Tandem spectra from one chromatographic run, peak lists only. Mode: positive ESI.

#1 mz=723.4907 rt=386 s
383.147 ... 3%
439.199 ... 4%
440.207 ... 3%
495.265 ... 15%
551.330 ... 19%
552.331 ... 9%
607.389 ... 20%
608.398 ... 4%
663.457 ... 32%
664.456 ... 18%
665.454 ... 4%
685.436 ... 100%
686.439 ... 29%
687.438 ... 2%

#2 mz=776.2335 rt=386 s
223.062 ... 52%
281.050 ... 18%
297.082 ... 17%
299.062 ... 28%
355.069 ... 79%
357.065 ... 28%
359.025 ... 24%
371.099 ... 100%
372.100 ... 20%
429.086 ... 27%
430.095 ... 23%
445.123 ... 44%
446.114 ... 24%
447.108 ... 20%

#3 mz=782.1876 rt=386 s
124.087 ... 32%
132.985 ... 10%
224.069 ... 12%
225.977 ... 9%
299.059 ... 12%
355.066 ... 19%
356.061 ... 30%
371.113 ... 12%
372.110 ... 17%
373.096 ... 28%
551.324 ... 16%
663.225 ... 11%
663.463 ... 27%
782.191 ... 100%

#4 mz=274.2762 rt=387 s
82.944 ... 56%
254.242 ... 53%
256.112 ... 81%
256.263 ... 100%

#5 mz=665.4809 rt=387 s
327.076 ... 32%
383.139 ... 11%
439.202 ... 35%
440.207 ... 11%
495.267 ... 98%
496.267 ... 33%
551.328 ... 82%
552.334 ... 22%
553.328 ... 8%
607.395 ... 84%
608.390 ... 43%
609.400 ... 10%
643.590 ... 8%
663.458 ... 100%

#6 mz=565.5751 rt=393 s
205.183 ... 26%
280.255 ... 30%
282.279 ... 58%
283.275 ... 27%
299.303 ... 95%
300.307 ... 44%
309.327 ... 71%
310.307 ... 100%
311.304 ... 30%
321.270 ... 30%
393.302 ... 34%
527.419 ... 26%
563.247 ... 34%
563.384 ... 32%

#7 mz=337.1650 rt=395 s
82.944 ... 84%
83.084 ... 48%
97.098 ... 43%
121.096 ... 43%
146.993 ... 43%
153.127 ... 43%
185.890 ... 41%
197.025 ... 48%
198.184 ... 60%
225.039 ... 43%
303.307 ... 100%
307.143 ... 60%
315.996 ... 43%
321.319 ... 80%

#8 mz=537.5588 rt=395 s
80.946 ... 6%
280.867 ... 7%
281.293 ... 47%
282.244 ... 6%
282.277 ... 100%
283.280 ... 9%
299.301 ... 54%
300.307 ... 15%
305.810 ... 6%
312.290 ... 6%
489.795 ... 7%
495.867 ... 7%
502.459 ... 6%
523.478 ... 6%

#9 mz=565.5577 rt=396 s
123.077 ... 17%
281.292 ... 50%
282.279 ... 69%
299.304 ... 86%
309.322 ... 18%
310.306 ... 100%
327.334 ... 86%
328.340 ... 45%
330.783 ... 17%
330.841 ... 21%
468.233 ... 17%
508.412 ... 24%
527.402 ... 43%
563.542 ... 26%

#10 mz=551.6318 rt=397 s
103.019 ... 10%
161.014 ... 7%
190.902 ... 11%
240.905 ... 7%
268.264 ... 8%
282.273 ... 26%
327.335 ... 9%
363.240 ... 9%
385.042 ... 9%
467.486 ... 8%
505.466 ... 7%
516.292 ... 8%
532.012 ... 6%
551.635 ... 100%

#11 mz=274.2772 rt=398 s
80.948 ... 6%
255.249 ... 6%
256.264 ... 6%
274.273 ... 100%

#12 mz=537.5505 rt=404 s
229.235 ... 6%
256.259 ... 7%
281.295 ... 29%
282.275 ... 100%
283.185 ... 8%
283.279 ... 20%
299.307 ... 19%
300.313 ... 10%
311.286 ... 9%
363.781 ... 7%
408.789 ... 9%
489.805 ... 13%
535.321 ... 9%
537.543 ... 38%

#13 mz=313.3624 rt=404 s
82.926 ... 10%
268.258 ... 18%
313.365 ... 100%

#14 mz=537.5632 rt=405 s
208.875 ... 7%
256.068 ... 8%
263.126 ... 7%
281.295 ... 20%
282.277 ... 100%
283.275 ... 19%
299.304 ... 48%
311.286 ... 8%
472.803 ... 6%
487.812 ... 7%
492.987 ... 6%
499.410 ... 8%
519.499 ... 6%
524.404 ... 6%

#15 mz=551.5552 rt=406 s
80.945 ... 25%
214.887 ... 19%
214.983 ... 20%
268.260 ... 30%
282.277 ... 100%
283.272 ... 20%
299.305 ... 43%
308.149 ... 28%
310.300 ... 40%
335.181 ... 27%
348.115 ... 20%
503.961 ... 36%
511.034 ... 25%
551.553 ... 92%

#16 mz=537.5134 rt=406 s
126.976 ... 8%
221.082 ... 8%
281.293 ... 57%
282.276 ... 100%
283.278 ... 48%
299.305 ... 97%
300.307 ... 15%
309.153 ... 8%
363.792 ... 8%
378.817 ... 7%
381.342 ... 11%
491.295 ... 9%
519.522 ... 8%
535.333 ... 10%

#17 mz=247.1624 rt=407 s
124.084 ... 100%
125.086 ... 11%
138.054 ... 4%
165.110 ... 5%
181.973 ... 3%
182.969 ... 3%
189.110 ... 3%
205.074 ... 6%
223.993 ... 2%
247.164 ... 13%

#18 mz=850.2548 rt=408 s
149.043 ... 15%
223.061 ... 19%
297.076 ... 27%
299.058 ... 21%
355.069 ... 66%
356.067 ... 26%
357.062 ... 27%
359.026 ... 22%
371.099 ... 100%
372.101 ... 38%
373.103 ... 28%
429.085 ... 25%
445.120 ... 52%
447.118 ... 19%

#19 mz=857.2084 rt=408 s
246.921 ... 4%
356.063 ... 4%
357.065 ... 5%
359.067 ... 4%
373.087 ... 4%
447.111 ... 4%
448.214 ... 4%
491.778 ... 6%
567.012 ... 4%
594.989 ... 4%
853.973 ... 6%
854.260 ... 5%
855.208 ... 100%
857.210 ... 69%

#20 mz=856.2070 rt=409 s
223.062 ... 4%
281.048 ... 8%
285.002 ... 4%
299.069 ... 6%
355.070 ... 10%
357.070 ... 9%
358.064 ... 5%
371.099 ... 8%
372.109 ... 10%
373.096 ... 16%
374.098 ... 9%
431.087 ... 6%
447.117 ... 7%
856.209 ... 100%

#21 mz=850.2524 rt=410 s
239.092 ... 17%
266.995 ... 16%
297.077 ... 17%
299.062 ... 29%
355.069 ... 100%
356.068 ... 36%
357.059 ... 18%
371.102 ... 94%
372.101 ... 37%
373.093 ... 20%
429.091 ... 19%
430.086 ... 22%
445.120 ... 55%
447.122 ... 15%

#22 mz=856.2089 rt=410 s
223.059 ... 10%
225.065 ... 6%
299.058 ... 6%
355.065 ... 17%
356.066 ... 13%
357.067 ... 23%
358.063 ... 19%
359.027 ... 11%
371.102 ... 28%
372.103 ... 15%
373.098 ... 18%
431.089 ... 11%
447.126 ... 8%
856.209 ... 100%

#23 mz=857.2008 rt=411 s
283.044 ... 6%
361.040 ... 10%
372.101 ... 5%
373.114 ... 11%
374.095 ... 7%
376.099 ... 9%
432.105 ... 6%
445.124 ... 7%
447.105 ... 6%
483.051 ... 6%
524.138 ... 5%
815.537 ... 7%
855.208 ... 100%
857.199 ... 78%

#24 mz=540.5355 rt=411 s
197.068 ... 9%
254.251 ... 10%
281.298 ... 24%
282.279 ... 100%
283.280 ... 25%
293.156 ... 9%
299.303 ... 45%
311.287 ... 9%
409.237 ... 11%
441.167 ... 10%
523.272 ... 13%
537.529 ... 41%
538.536 ... 28%
540.540 ... 56%

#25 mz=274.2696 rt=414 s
82.945 ... 11%
150.100 ... 11%
158.946 ... 11%
190.858 ... 10%
213.113 ... 11%
257.264 ... 6%
274.273 ... 100%

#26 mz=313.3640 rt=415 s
82.947 ... 40%
106.040 ... 14%
229.176 ... 13%
256.262 ... 10%
257.029 ... 15%
313.369 ... 100%

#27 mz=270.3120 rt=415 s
110.113 ... 8%
161.082 ... 12%
170.116 ... 7%
235.159 ... 9%
254.241 ... 14%
270.313 ... 100%

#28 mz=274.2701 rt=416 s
82.946 ... 4%
90.975 ... 6%
132.132 ... 5%
173.094 ... 7%
212.231 ... 6%
272.165 ... 4%
274.272 ... 100%

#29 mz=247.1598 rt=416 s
124.085 ... 100%
125.088 ... 18%
148.087 ... 5%
149.066 ... 4%
165.112 ... 10%
183.965 ... 3%
189.113 ... 4%
217.891 ... 3%
222.866 ... 3%

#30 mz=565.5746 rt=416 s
242.288 ... 15%
280.269 ... 12%
281.292 ... 42%
282.278 ... 100%
283.281 ... 20%
299.294 ... 28%
309.323 ... 41%
310.308 ... 47%
311.313 ... 10%
327.333 ... 38%
445.192 ... 13%
448.994 ... 13%
548.555 ... 12%
563.547 ... 21%

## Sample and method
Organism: Homo sapiens
Acquired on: maXis
Data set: DrugMetabolism
MassIVE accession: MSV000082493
